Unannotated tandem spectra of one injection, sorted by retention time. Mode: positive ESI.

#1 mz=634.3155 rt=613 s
strong (>30%): 430.228 634.316
medium (5-30%): 242.150 260.164 412.210
weak (<5%): 70.066 163.109 171.077 268.123 286.133 299.173 300.126 317.176 317.194 472.214 616.244

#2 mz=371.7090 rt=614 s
strong (>30%): 267.999 356.071
medium (5-30%): 266.999 355.074
weak (<5%): 73.048 269.981 340.039

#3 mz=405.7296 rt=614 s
strong (>30%): 155.084 159.076 187.070 187.110 268.137 320.676 381.182
medium (5-30%): 70.067 86.063 129.102 141.075 143.118 156.077 171.074 213.104 244.128 284.161 357.189

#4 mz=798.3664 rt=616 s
strong (>30%): 640.291 798.366
medium (5-30%): 373.172 399.182 543.244 642.286 780.354
weak (<5%): 268.130 426.194 430.190 466.192 493.255 576.293 592.245 670.320 697.317 780.389

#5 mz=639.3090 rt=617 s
strong (>30%): 511.250
medium (5-30%): 311.178 339.164 341.187 396.188 467.225 524.243 639.303
weak (<5%): 283.143 341.167 368.196 398.196 496.259 506.247 524.263 621.292

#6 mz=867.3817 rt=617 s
strong (>30%): 511.252 681.318 867.387
medium (5-30%): 414.201
weak (<5%): 438.202 454.191 568.287 606.284 624.256 849.376

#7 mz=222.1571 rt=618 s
strong (>30%): 140.141 158.975 166.091 171.121 171.133 172.129 194.142 194.175 202.111 204.006
medium (5-30%): 140.147 152.108 176.149 176.164

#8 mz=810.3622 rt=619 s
strong (>30%): 454.230 624.300
medium (5-30%): 357.181 438.196 810.363
weak (<5%): 171.076 268.127 381.186 511.250 606.285

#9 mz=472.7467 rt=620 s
strong (>30%): 155.082 187.104 244.130 361.701 431.226 471.226
medium (5-30%): 70.066 187.114 189.087 246.109 329.204 380.195 390.222 400.239 414.238 442.221 446.228 455.214

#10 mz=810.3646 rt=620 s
strong (>30%): 454.229 624.296
medium (5-30%): 357.179 810.369
weak (<5%): 171.074 325.148 438.189 606.292 792.341

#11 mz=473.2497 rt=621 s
strong (>30%): 256.144 348.675 361.704 400.220 453.215 471.223 471.242
medium (5-30%): 70.066 127.087 129.104 244.128 245.119 320.166 329.187 362.202 446.227 471.261 471.293

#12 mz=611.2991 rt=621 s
strong (>30%): 155.080 169.135 254.146 283.111 283.141 340.125 437.175 508.247 536.242 611.298
medium (5-30%): 155.047 226.158 301.155 323.104 329.192 355.063 409.211 518.265

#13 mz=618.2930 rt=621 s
strong (>30%): 414.234
medium (5-30%): 155.084 226.155 244.166 286.141 301.187 546.294 546.781
weak (<5%): 171.077 189.091 343.163 393.193 493.280 546.271 568.266 568.329 569.252 597.267

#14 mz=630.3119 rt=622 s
strong (>30%): 189.086 284.161 414.240 424.218 442.227 472.247 630.319
medium (5-30%): 171.075 188.103 256.161 302.173 313.195 329.141 329.157 350.170 396.225 502.284 612.290

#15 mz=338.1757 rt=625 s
strong (>30%): 120.080 177.101 205.100 226.155 236.135
medium (5-30%): 72.084 129.105 143.086 145.099 171.083 173.090 204.132 225.079 231.116 268.131 281.048 282.169 301.188

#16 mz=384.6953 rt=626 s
strong (>30%): 70.066 143.118 175.118 209.005 221.088 281.047 329.158
medium (5-30%): 171.079 207.026 244.132 270.142 295.096 297.098 305.162 329.192 329.222 330.201 375.187

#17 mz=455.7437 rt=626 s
strong (>30%): 171.076 189.086 284.162 391.715 455.743
medium (5-30%): 127.086 155.086 184.172 256.161 286.143 325.156 343.156 363.207 392.178 392.212 410.191 412.219 422.220

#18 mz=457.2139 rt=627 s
strong (>30%): 230.114 245.114 363.184
medium (5-30%): 70.069 129.100 171.076 205.070 229.155 278.149 297.152 301.140 354.239 363.216 363.688 394.178 403.208 448.233 457.211

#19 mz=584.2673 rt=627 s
strong (>30%): 286.140 414.166
medium (5-30%): 155.083 189.085 300.118 343.160 368.228 396.224
weak (<5%): 143.116 171.076 171.111 242.114 283.136 299.173 301.114 509.279 565.228 566.290

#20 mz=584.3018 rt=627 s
strong (>30%): 286.138 414.163 584.304
medium (5-30%): 155.082 189.086 343.163 396.195
weak (<5%): 171.074 240.170 242.158 271.178 283.133 299.169 300.122 351.200 368.228 396.242 412.207

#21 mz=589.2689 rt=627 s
strong (>30%): 339.166 380.180 417.196 460.263 469.216 497.203 497.232 511.251 527.549
medium (5-30%): 311.177 343.190 408.194 504.214 511.281 527.580 527.880 568.276 580.233

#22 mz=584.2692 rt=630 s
strong (>30%): 414.160
medium (5-30%): 171.079 286.141
weak (<5%): 155.079 189.087 242.112 283.144 301.109 343.154 343.170 368.227 384.228 412.225 412.822 547.207 584.272

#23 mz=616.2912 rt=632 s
strong (>30%): 373.212 527.246
medium (5-30%): 171.072 203.140 256.163 284.159 312.175 327.211 357.144 396.135 414.163 499.239 499.267 509.226
weak (<5%): 143.080 199.078 414.188 598.255

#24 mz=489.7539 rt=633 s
strong (>30%): 171.149 253.129
medium (5-30%): 72.082 155.093 156.075 199.141 199.159 235.117 396.158 396.661 412.152 414.245 417.154 417.667 425.666 480.661 483.201 483.210

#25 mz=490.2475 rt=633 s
strong (>30%): 171.147 253.126
medium (5-30%): 70.065 156.075 156.082 171.090 199.144 235.112 245.079 325.161 352.204 427.216 462.200
weak (<5%): 129.107

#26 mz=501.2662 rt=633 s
strong (>30%): 331.162
medium (5-30%): 155.079 212.105 260.123 313.149 342.218 370.207 382.208 483.269 497.286
weak (<5%): 171.073 216.094 247.111 325.192 355.156 357.183 373.221 483.347

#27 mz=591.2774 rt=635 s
strong (>30%): 143.114 171.112 205.088 228.132 245.154 247.118 260.113 268.129 285.164 356.190 382.181 389.159 389.180 428.271 436.187 446.205 452.214 559.240

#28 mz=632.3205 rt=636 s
strong (>30%): 70.067 155.080 286.143 339.166 396.202 524.232 539.963 540.295 540.951 566.298 570.840 580.222 582.242 602.323 627.319 627.830 627.866 632.318

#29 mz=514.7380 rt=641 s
strong (>30%): 230.113
medium (5-30%): 70.068 129.101 143.123 186.120 213.087 214.121 301.157 326.171 329.190 382.171 386.171 414.205 414.700 424.175 465.699 496.250 497.194

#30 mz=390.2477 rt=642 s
strong (>30%): 390.247
medium (5-30%): 228.121 246.133 357.067
weak (<5%): 70.068 129.101 150.052 157.098 177.107 205.095 208.038 226.135 268.991 282.049 298.027 326.183 334.182 372.167

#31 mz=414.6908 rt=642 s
strong (>30%): 70.067 141.067 159.074 187.069 217.116 229.152 256.131 274.154 369.180 406.215
medium (5-30%): 155.081 169.127 274.131 302.102 323.176 341.192 383.187 398.223

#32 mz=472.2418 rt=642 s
strong (>30%): 302.135
medium (5-30%): 155.084 187.113 244.125 387.203 408.672 421.191 437.173 444.203
weak (<5%): 70.066 127.087 171.073 201.123 226.118 244.144 359.168 400.678 454.210

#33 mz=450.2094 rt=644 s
strong (>30%): 189.086
medium (5-30%): 143.082 297.159 337.145 337.161 347.148 355.140 355.169 366.202 371.161 378.192 382.169 394.181 396.192 400.220 414.224 432.171 440.166

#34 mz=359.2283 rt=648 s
strong (>30%): 228.131 229.119 242.148 271.265 359.232
medium (5-30%): 86.097 129.107 131.119 155.084 214.160 225.126 229.215 231.164 246.145 295.103 341.081 341.261 342.190

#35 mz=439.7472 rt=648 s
strong (>30%): 70.068 155.084 169.097 183.150 197.107 244.134 252.131 337.184 337.219 352.710 365.198 365.219 368.210 383.195 400.226 402.232 425.223 439.749

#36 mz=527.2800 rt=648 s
strong (>30%): 357.176
medium (5-30%): 187.107 244.135 399.211 399.231 412.221
weak (<5%): 171.076 229.161 268.133 286.159 353.192 371.192 384.218 394.197 509.248

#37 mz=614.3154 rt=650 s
strong (>30%): 284.124 302.131 359.157 458.228 614.311
medium (5-30%): 155.080 227.106 383.191 408.226 415.161 440.195 440.227 511.233 539.270 539.293 557.243 596.279 596.315

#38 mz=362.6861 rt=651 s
strong (>30%): 129.104 157.096 173.094 286.135 286.154 317.051 345.106
medium (5-30%): 70.065 120.090 185.122 211.106 250.123 283.127 311.151 319.065 333.160 343.178 345.035

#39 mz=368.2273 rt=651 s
strong (>30%): 323.172 368.228
medium (5-30%): 155.080 197.117 269.079 279.149 281.077 284.088 286.061 317.102 322.130 325.170 327.063 327.095 340.131 350.113 350.164 351.148

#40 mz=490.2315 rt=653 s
strong (>30%): 70.067 155.083 227.062 256.107 396.185 426.206 469.236
medium (5-30%): 127.082 169.091 187.105

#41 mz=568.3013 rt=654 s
strong (>30%): 398.206 453.247 568.310
medium (5-30%): 155.083 173.092 226.120 283.140 297.150 341.177 341.194 354.176 368.222 396.227 398.189 425.249 435.232 507.255 550.296

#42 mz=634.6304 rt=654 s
strong (>30%): 70.067 260.124 357.177 624.299
medium (5-30%): 171.079 189.086 268.129 358.181 438.195 475.727 525.238 527.244 554.759 560.756 576.291 594.290 623.335

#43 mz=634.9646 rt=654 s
strong (>30%): 70.067 260.121 357.178
medium (5-30%): 171.077 268.129 358.178 414.198 419.210 426.200 438.200 446.214 447.207 507.230 527.257 576.276 624.308

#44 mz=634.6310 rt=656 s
strong (>30%): 70.067 260.123 357.178
medium (5-30%): 171.077 256.131 268.132 358.181 426.194 438.193 475.718 507.230 560.752 561.263 576.274 594.290 609.288 624.291 624.314

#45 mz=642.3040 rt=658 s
strong (>30%): 456.244
medium (5-30%): 286.177 353.217 381.214
weak (<5%): 171.076 183.151 211.144 268.128 318.127 567.267 589.938 642.308

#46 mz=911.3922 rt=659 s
strong (>30%): 300.118 397.174 408.191 436.181 827.364 894.439
medium (5-30%): 333.156 379.159 565.234 566.248 629.264 629.287 629.775 630.297 696.275 717.333 788.367 827.869

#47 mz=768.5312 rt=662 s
strong (>30%): 768.537
medium (5-30%): 286.140 467.345 553.263
weak (<5%): 184.168 189.086 268.130 385.270 456.209 554.264 585.371 588.277 610.283 668.447 701.358 702.383 758.368 759.366

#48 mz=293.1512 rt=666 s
strong (>30%): 202.108 243.148
medium (5-30%): 123.117 145.051 162.077 193.140 223.133 229.150 234.179 265.159 284.188 293.152
weak (<5%): 143.094 187.072 228.105 228.129 284.128 286.178

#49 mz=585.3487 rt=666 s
strong (>30%): 399.224
medium (5-30%): 184.170 202.107 229.154 302.197 485.287
weak (<5%): 171.075 284.185 286.177 445.256 467.339 485.365 567.269

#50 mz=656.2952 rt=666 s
strong (>30%): 485.235 486.233
medium (5-30%): 315.171 316.171 339.166 340.174 357.181
weak (<5%): 171.074 187.104 312.172 315.153 396.189 397.194 539.307 656.290

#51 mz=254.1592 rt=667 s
strong (>30%): 145.049 163.060 254.159
medium (5-30%): 85.030 127.034 180.093
weak (<5%): 91.038 236.084

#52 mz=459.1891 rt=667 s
strong (>30%): 127.092 459.191
medium (5-30%): 155.081 181.101 201.127 221.078 227.139 245.113 263.129 281.045 365.132 367.101 369.121 390.202 413.079 430.683 436.214 441.174

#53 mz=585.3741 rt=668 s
strong (>30%): 229.154 399.222 585.373
medium (5-30%): 202.107
weak (<5%): 171.076 184.169 268.132 286.178 302.199 353.219 485.279

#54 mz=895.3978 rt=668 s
strong (>30%): 895.398
medium (5-30%): 286.140 553.246 571.235 592.266 610.250 610.280 689.303 741.303 741.338 838.369
weak (<5%): 171.077 382.212 456.199 496.232 628.273 689.322 838.423

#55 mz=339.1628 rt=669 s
strong (>30%): 143.118 254.115 275.131 281.075 321.081 321.133 339.158
medium (5-30%): 86.102 171.067 176.972 188.972 190.990 241.981 280.041 293.048 293.088 311.196 321.119

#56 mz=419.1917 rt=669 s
strong (>30%): 127.090 155.080 226.126 270.108 283.133 327.127 328.053 373.097 383.180
medium (5-30%): 71.088 187.072 227.134 286.136 300.072 327.061 327.083 373.200 401.187

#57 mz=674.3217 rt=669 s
strong (>30%): 504.245
medium (5-30%): 171.076 188.103 242.111 271.170 341.187 342.182 370.165 370.221 371.206 441.251 483.262 484.282 486.247 503.244 512.299 541.309 653.345

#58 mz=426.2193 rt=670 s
strong (>30%): 70.067 143.119 189.088 227.148 326.055 327.064 408.205
medium (5-30%): 129.106 228.132 286.143 299.210 311.165 313.157 313.194 338.063 339.171 396.190 408.097

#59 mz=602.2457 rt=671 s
strong (>30%): 227.138 263.109 329.102 376.172 506.188 508.181 510.193 517.184 517.260 551.229 564.725
medium (5-30%): 299.066 301.160 376.044 466.170 517.715 548.240 565.213

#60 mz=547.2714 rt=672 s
strong (>30%): 244.124 411.234 414.188 414.210 415.188 482.237 509.240 510.260 511.247 547.269
medium (5-30%): 171.072 227.139 301.141 339.159 397.170 509.214 511.215 529.207

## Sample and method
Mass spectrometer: TripleTOF 5600
Study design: Aspergillus sydowii was grown at optimal (1 M) and saturated (5.13 M) NaCl to study the metabolome under hypersaline stress. Culture supernatants were compared with their matching salt media controls without the fungus.
This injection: run type: medium control; material: culture medium; treatment: 1 M NaCl (optimal); method: TripleTOF 5600+ positive, Phenyl-Hexyl nanoLC
Project: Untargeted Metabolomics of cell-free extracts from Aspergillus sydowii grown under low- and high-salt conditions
